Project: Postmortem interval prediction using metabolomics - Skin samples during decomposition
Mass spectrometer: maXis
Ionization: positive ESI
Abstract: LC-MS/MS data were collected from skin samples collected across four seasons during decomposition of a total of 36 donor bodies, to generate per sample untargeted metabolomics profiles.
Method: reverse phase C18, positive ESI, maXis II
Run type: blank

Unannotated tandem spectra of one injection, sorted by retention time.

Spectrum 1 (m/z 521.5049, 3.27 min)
105.0218:20 175.0387:29 207.1051:20 233.0837:20 247.9293:36 259.9369:23 319.9366:20 321.9257:17 337.1060:100 338.1018:18 451.9746:25 454.9332:19 480.4898:28 480.9780:20

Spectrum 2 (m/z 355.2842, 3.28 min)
189.0271:100 303.1944:68 313.0495:56 313.3157:64

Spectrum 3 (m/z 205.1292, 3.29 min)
105.0308:19 178.1209:15 205.1277:100

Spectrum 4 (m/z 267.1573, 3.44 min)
149.0993:68 213.0947:51 242.9983:41 249.1597:100 251.1005:51

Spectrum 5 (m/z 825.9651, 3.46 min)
245.8917:18 332.9118:22 336.9998:18 337.8795:18 338.0802:17 365.1397:21 367.0736:19 431.8946:22 449.9145:19 495.9591:18 514.0474:19 543.9656:18 561.9135:18 825.9759:100

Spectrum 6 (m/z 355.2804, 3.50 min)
121.0700:70 163.0755:100 215.0272:51 222.1818:48 241.0656:44 281.0443:52 295.0655:59 322.9171:79 331.0845:70

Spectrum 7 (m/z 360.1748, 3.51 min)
105.0058:8 105.0388:5 163.0390:13 163.0784:100 164.0597:11 164.0794:16 221.1256:8 230.9867:8 265.0162:9 300.1085:6 339.2242:6 343.1763:6

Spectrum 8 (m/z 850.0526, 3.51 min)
258.9536:18 327.0560:15 339.0781:14 391.9273:18 524.9421:14 533.0122:13 534.9859:13 591.4219:14 593.2689:15 610.2534:17 675.9995:22 696.0396:13 808.0077:100 808.9846:20

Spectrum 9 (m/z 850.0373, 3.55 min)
100.9284:22 105.0358:22 319.9431:27 405.0334:25 445.1004:26 609.3049:26 636.3270:27 638.3521:24 655.9235:28 675.9420:25 807.9290:29 807.9941:75 808.9857:52 850.0428:100

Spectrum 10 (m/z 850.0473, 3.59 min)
257.9356:17 319.1537:18 320.9124:15 337.0735:37 337.1180:23 338.9796:17 471.9453:16 571.0604:15 656.0112:16 675.9395:18 676.9445:15 807.9919:100 809.0235:16 850.0375:27

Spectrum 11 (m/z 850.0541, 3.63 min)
319.9269:22 328.9338:15 431.9500:50 432.9145:27 522.0791:20 637.3157:17 675.9515:26 677.9879:16 694.0053:15 807.8931:18 807.9321:30 807.9963:100 808.9784:24 850.0472:51

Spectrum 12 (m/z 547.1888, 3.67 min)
233.0804:16 337.1018:100 338.1057:20 339.1115:6

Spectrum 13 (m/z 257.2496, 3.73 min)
105.0107:23 105.0284:15 138.9051:22 163.0748:32 197.1480:8 218.0274:16 229.0742:17 235.0423:19 257.2518:100

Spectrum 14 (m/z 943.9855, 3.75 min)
233.0788:9 276.9464:8 284.9517:9 337.0688:9 366.1452:10 390.9944:10 490.0598:8 563.1389:13 570.9446:8 603.0246:10 647.1243:8 664.3585:8 790.0059:10 943.9937:100

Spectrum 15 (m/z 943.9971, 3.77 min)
226.9295:18 297.1854:11 321.2172:12 335.0433:15 372.9263:13 378.8274:11 389.8878:13 429.0108:16 457.2338:13 663.3817:14 664.2036:12 785.2189:11 941.5313:12 944.0026:100

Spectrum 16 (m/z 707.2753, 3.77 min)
170.1239:6 337.1099:5 364.8764:4 365.0726:18 365.1376:100 366.1305:26 409.0561:9 513.0526:5 537.0493:4 544.1167:4

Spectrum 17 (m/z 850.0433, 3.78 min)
149.0661:15 299.9297:18 308.9653:17 351.9629:13 388.9949:18 434.9592:12 474.8530:16 563.9912:14 675.9740:27 807.9065:20 808.0054:100 808.8839:14 809.0038:33 809.9602:19

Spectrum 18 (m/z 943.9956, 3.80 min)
291.0074:11 337.1049:7 425.9677:6 512.9789:7 545.9446:7 567.9474:10 610.2958:7 627.1193:8 632.7678:7 648.8560:8 661.2681:9 907.9555:7 941.4864:7 943.9815:100

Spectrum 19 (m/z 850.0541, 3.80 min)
164.0812:21 182.9640:14 236.9413:15 245.9366:14 256.9525:19 258.9589:12 339.1993:17 365.0945:12 402.1171:17 539.1573:13 543.9503:13 807.7989:17 808.0045:100 847.9466:14

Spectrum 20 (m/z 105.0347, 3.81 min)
105.0347:100 105.0689:24

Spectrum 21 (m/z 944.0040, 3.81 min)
234.0873:70 256.0130:91 291.0327:77 391.0737:57 393.2165:67 459.0184:51 461.1856:64 545.9418:57 613.2350:84 631.2026:75 703.4193:52 751.9390:45 906.1401:100 941.0143:55

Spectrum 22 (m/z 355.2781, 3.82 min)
149.0619:15 233.0717:11 266.9581:15 267.0279:15 274.0142:11 295.0557:16 313.0545:9 320.9771:11 353.1685:3 355.2814:100

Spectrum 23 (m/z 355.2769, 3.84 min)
95.0814:20 105.0237:28 222.0651:36 253.0224:12 273.0362:27 295.1398:14 314.2099:16 321.1899:5 331.0766:12 332.2283:19 355.2810:100

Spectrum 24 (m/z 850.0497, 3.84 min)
247.0100:47 248.9205:43 337.0361:28 337.0801:26 383.1483:32 390.0280:37 431.9323:60 523.9683:27 637.2395:27 675.9613:32 808.0035:100 808.9429:39 809.0030:37 850.0623:47

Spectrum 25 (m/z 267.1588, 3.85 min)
99.0793:74 113.0923:96 161.1284:76 181.1589:76 197.0118:70 207.1023:100 207.1347:94 211.0708:47 238.0394:71 245.0582:71 249.1559:91 250.1301:54 261.0611:37

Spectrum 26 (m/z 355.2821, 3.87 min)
93.0752:12 149.0590:16 209.0292:17 282.0625:6 319.2125:12 319.3251:7 344.0171:15 353.1007:13 355.2854:100

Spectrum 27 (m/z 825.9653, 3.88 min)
248.8819:20 259.9417:17 297.9302:20 336.8634:21 356.8975:21 359.0598:21 359.8745:19 389.1121:20 423.0564:20 581.8619:20 644.5684:25 693.9299:23 695.9171:18 825.9582:100

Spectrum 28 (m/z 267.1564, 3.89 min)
105.0381:14 109.0702:12 171.1252:13 175.0014:14 225.1163:15 249.1421:12 250.1378:10 263.0359:12 265.2570:11 267.1555:100

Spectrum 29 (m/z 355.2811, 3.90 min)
149.0445:9 160.9984:14 163.8235:4 197.9666:6 205.0332:13 215.0634:7 222.0194:7 245.0225:5 275.1360:9 285.0705:7 351.9716:6 352.8431:7 355.2800:100

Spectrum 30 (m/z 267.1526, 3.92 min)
106.0357:66 128.9874:63 150.0972:100 176.9794:63 220.0837:59 226.0843:67 227.0290:63 249.1553:49 251.1853:76

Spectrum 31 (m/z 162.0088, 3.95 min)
105.0320:100 125.1170:20

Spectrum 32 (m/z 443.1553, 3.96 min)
109.1031:7 161.0937:10 162.9788:7 198.0083:8 233.0762:100 234.0743:34 249.2394:9 267.0564:11 336.0710:15 371.9695:10 378.1688:7 389.0695:7 402.0801:9 425.1063:8

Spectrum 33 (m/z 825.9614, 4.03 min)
287.8943:12 335.0118:11 337.0724:16 342.9259:11 377.1010:13 382.7000:12 397.8726:14 421.9311:12 443.1622:12 511.2101:12 527.1774:12 693.9093:12 693.9965:14 825.9630:100

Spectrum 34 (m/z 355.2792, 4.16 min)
90.9766:6 105.0325:12 163.0717:16 222.0561:29 278.9164:10 297.0244:10 299.1156:23 313.1740:12 325.0061:12 331.0546:11 353.0779:12 353.1058:17 353.2657:23 355.2790:100

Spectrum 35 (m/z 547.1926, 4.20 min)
233.0744:18 337.1032:100 338.1066:21 339.1151:6

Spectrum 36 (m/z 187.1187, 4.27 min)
100.0579:21 146.9679:11 163.1238:9 181.0105:13 181.1258:20 187.1201:100

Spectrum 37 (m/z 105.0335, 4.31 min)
104.9900:11 105.0294:100

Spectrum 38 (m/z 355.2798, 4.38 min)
149.0656:16 241.1477:27 252.8256:7 274.2346:7 326.0681:16 333.0138:13 345.2214:20 352.1627:10 355.2844:100

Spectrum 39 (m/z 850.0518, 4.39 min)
233.0688:24 287.9985:24 337.0905:27 359.9375:28 360.9235:27 496.9737:26 543.9722:30 638.3326:25 655.9725:29 675.9785:50 807.9735:100 808.0148:80 809.0019:48 850.0421:79

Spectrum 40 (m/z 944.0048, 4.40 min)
204.0935:9 224.1351:11 234.0806:10 337.0817:11 362.0786:10 391.0918:14 472.9968:7 528.9728:13 567.2886:13 580.7982:9 631.1699:7 635.3383:10 716.3144:11 943.9910:100

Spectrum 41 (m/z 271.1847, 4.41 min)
199.1376:100 252.2405:62 253.2203:76 255.1443:76

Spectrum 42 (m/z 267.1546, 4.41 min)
118.0895:19 164.9928:12 165.9222:20 175.1099:18 179.0016:8 196.9879:15 197.0172:7 215.0125:16 217.0776:14 231.1375:15 249.1527:15 265.1351:17 267.1547:100

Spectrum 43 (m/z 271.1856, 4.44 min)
103.0766:25 106.0356:74 150.0625:62 211.1846:57 212.1838:38 215.1872:28 219.2012:25 225.1109:42 235.0924:45 252.1985:100

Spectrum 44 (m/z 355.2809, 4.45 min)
105.0298:30 195.1798:19 197.0583:7 207.0208:22 214.9787:12 215.0166:26 245.0835:12 294.8726:12 308.1177:24 313.1910:17 321.1354:22 353.2758:15 355.2807:100

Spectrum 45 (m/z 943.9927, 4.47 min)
230.0498:20 337.0893:21 365.1411:16 371.0524:16 371.1813:18 435.0516:30 452.9728:15 497.4307:15 505.9695:22 516.9879:18 651.2416:18 665.3544:19 699.1998:21 943.9946:100

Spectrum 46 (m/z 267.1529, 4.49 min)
95.0858:11 141.0862:8 163.1287:7 165.1648:7 191.1733:12 197.0046:6 239.1496:17 267.1563:100

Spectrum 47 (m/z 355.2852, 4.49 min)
167.0288:59 233.0689:100 285.0623:56 303.1913:54 313.2940:48 331.1755:16 336.0571:42 353.0986:52 353.1402:33 353.1807:52

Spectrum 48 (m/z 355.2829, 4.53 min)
285.0592:6 287.1443:17 295.0241:18 295.0618:28 321.2093:14 355.2782:100

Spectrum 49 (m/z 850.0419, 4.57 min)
227.0626:21 236.9549:27 319.8386:21 367.9055:14 368.9632:17 417.0803:19 451.9518:19 482.9496:16 532.8527:16 544.9731:15 640.2768:14 716.3150:16 807.9903:100 809.0128:21

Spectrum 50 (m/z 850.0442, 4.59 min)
173.9895:21 319.8985:22 319.9367:31 329.9574:22 337.0999:24 344.9830:22 451.9445:29 497.9414:25 499.7456:24 563.9362:21 807.9861:100 808.0504:34 808.9744:28 850.0397:79

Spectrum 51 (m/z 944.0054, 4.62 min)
233.0853:87 321.0793:59 341.0546:100 365.0817:58 365.1433:52 372.9678:52 383.1651:91 632.0679:42 653.7144:98 703.5031:81 714.9343:52 720.1985:41 789.9814:56 826.0176:61

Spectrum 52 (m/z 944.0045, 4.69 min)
267.0393:52 275.0304:93 287.0570:66 331.2477:51 336.1983:77 365.1278:100 366.1277:54 409.0347:68 441.8020:45 475.0263:56 593.0843:72 663.3816:73 898.1467:62 929.5945:44

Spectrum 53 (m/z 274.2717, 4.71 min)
82.0050:3 105.0305:3 213.2362:2 230.2211:5 256.2533:6 267.0675:3 270.1337:4 274.2708:100

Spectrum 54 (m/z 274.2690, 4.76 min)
97.0806:12 105.0462:15 149.0642:13 237.0553:15 256.2430:10 274.2716:100

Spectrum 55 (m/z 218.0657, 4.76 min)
105.0093:49 105.0304:100 113.9593:30 173.0309:30 179.0018:39 183.1044:27 196.9718:20 197.0023:21 215.0176:35 216.0136:30

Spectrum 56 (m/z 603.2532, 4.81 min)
233.0777:18 243.1018:14 249.0256:14 261.1104:34 326.9039:15 337.1027:22 365.0930:61 365.1319:100 366.1062:24 366.1385:28 382.7474:13 397.1982:15 440.1597:20 601.1284:15

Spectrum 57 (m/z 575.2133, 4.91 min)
233.0716:15 261.1059:28 337.1006:61 338.1007:10 365.1347:100 366.1016:10 366.1414:28 513.0217:5

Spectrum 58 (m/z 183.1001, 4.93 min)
85.0257:25 102.9470:25 123.0785:17 177.9867:22 183.0975:100

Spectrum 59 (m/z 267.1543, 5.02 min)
139.1162:10 173.0276:7 183.1039:10 209.1125:10 210.1171:10 244.0994:13 265.0992:13 267.1581:100

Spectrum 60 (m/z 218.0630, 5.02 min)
104.9930:19 105.0340:100 109.0680:11 160.9897:34 161.9995:9 177.0123:23 178.9885:18 179.0057:22 195.0528:16 201.1309:21 212.0529:13 214.9909:12 215.0171:58

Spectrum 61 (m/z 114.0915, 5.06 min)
114.0407:20 114.0548:14 114.0907:100

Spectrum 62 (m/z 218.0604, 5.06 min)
104.0706:50 105.0342:100 126.9770:23 161.9780:42 178.9954:63 197.0136:16 215.0123:86 216.0164:28

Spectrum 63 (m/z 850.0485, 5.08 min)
320.8708:14 329.9887:13 370.9693:13 452.9380:18 464.9797:14 509.3114:19 525.9459:20 807.6646:14 807.8885:15 807.9771:80 808.0206:100 808.9902:30 847.9489:15 850.0468:17

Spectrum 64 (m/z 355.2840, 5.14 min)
115.0183:60 163.0558:67 163.0766:86 198.9891:94 217.0675:82 234.0233:56 234.0769:50 285.2652:45 313.2527:33 313.3070:64 351.1382:51 353.0453:92 353.2062:100

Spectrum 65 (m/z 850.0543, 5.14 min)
174.0008:12 254.9726:17 317.0511:11 338.0950:12 385.0666:12 390.0426:17 407.0584:12 480.0374:11 495.1891:12 637.3436:15 676.0103:14 807.8622:14 808.0081:100 850.0580:46

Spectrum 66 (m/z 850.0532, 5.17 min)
267.0515:17 415.1905:17 415.2192:32 432.0143:18 437.1478:30 437.1937:48 438.1979:24 563.9767:18 675.9399:19 676.0051:17 748.5928:19 808.0178:100 809.0201:16 850.0414:51

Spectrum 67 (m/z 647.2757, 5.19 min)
337.0186:4 337.0990:100 437.1947:53 438.1925:12

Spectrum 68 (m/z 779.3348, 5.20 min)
365.0863:6 365.1379:14 437.1917:100 438.1322:5 438.2007:25 439.2030:6 693.9951:7

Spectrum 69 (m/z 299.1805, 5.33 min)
121.1025:14 215.0328:11 233.0482:16 239.2379:14 251.1011:11 257.1805:9 257.2443:29 258.2441:8 265.1198:9 280.2428:9 299.1829:100

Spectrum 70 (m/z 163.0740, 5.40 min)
104.0531:7 104.9741:17 105.0059:18 105.0344:46 163.0733:100

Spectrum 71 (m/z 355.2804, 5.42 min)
163.0721:20 169.8843:10 194.9587:14 295.2829:15 311.0315:10 313.2697:11 331.2950:16 333.1853:12 353.3632:5 355.2786:100

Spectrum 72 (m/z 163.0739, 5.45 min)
105.0335:63 106.0318:13 134.9911:16 163.0725:100

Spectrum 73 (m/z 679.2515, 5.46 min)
337.1040:54 338.1033:7 365.1356:100 366.1355:20

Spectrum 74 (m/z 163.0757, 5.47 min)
105.0109:15 105.0335:61 163.0721:100

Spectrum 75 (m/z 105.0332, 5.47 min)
95.0500:14 105.0322:100

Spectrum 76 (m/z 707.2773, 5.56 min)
365.0729:13 365.1363:100 366.0810:6 366.1429:20 367.1385:4

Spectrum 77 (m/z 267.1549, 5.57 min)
239.1432:100 265.1484:64

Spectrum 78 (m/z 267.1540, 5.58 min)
109.0966:100 169.0422:100 183.0894:98 209.1182:20 249.1411:53 249.2343:47 251.2286:68 261.1053:58

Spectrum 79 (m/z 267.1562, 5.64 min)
91.0359:100 236.0862:78 249.1369:58 250.1419:47

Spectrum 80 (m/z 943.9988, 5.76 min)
160.9443:79 218.1644:100 223.0909:93 236.8512:79 391.0631:55 436.2439:64 504.6912:62 590.2727:48 663.3010:66 665.3073:73 741.3569:54 821.2025:82 909.3223:50 921.3038:68

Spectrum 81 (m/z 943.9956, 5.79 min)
251.1042:20 280.9331:21 291.0839:20 321.1629:13 337.1283:33 338.0890:21 422.8758:26 566.2974:14 602.0451:16 636.2800:17 701.3303:18 859.0346:16 866.0104:26 943.9950:100

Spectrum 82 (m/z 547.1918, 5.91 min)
233.0765:18 337.0285:6 337.1015:100 338.1087:22

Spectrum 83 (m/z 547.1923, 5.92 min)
233.0732:19 337.1035:100 338.1040:23 339.1119:8

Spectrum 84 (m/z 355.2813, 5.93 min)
131.8489:7 148.0775:26 164.0782:20 217.0301:22 235.0795:10 250.9489:21 281.0258:23 295.0484:7 331.2022:17 332.2986:30 345.1841:12 353.0502:15 353.1949:13 355.2800:100

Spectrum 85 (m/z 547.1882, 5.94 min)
233.0736:15 337.1002:100 338.1078:18

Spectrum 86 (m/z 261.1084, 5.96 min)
245.2277:5 261.1096:100

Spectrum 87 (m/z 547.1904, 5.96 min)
233.0780:23 337.1041:100 338.0583:4 338.1071:26 339.1207:11

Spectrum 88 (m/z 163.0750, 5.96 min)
105.0324:54 158.0763:6 163.0726:100

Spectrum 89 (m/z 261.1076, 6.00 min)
260.0919:2 261.0136:5 261.0753:11 261.1083:100 261.2324:3

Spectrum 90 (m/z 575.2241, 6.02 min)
233.0176:5 233.0701:8 259.0716:6 259.9934:4 261.0558:5 261.1124:21 301.0078:6 337.0984:60 338.0749:5 338.1030:8 365.0409:7 365.1296:100 366.1357:23 539.1882:6

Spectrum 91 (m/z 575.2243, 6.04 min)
233.0670:8 259.0786:4 261.1049:41 291.1563:4 337.0963:43 338.1089:15 364.9272:4 365.0872:8 365.1368:100 366.1339:21 367.1383:4
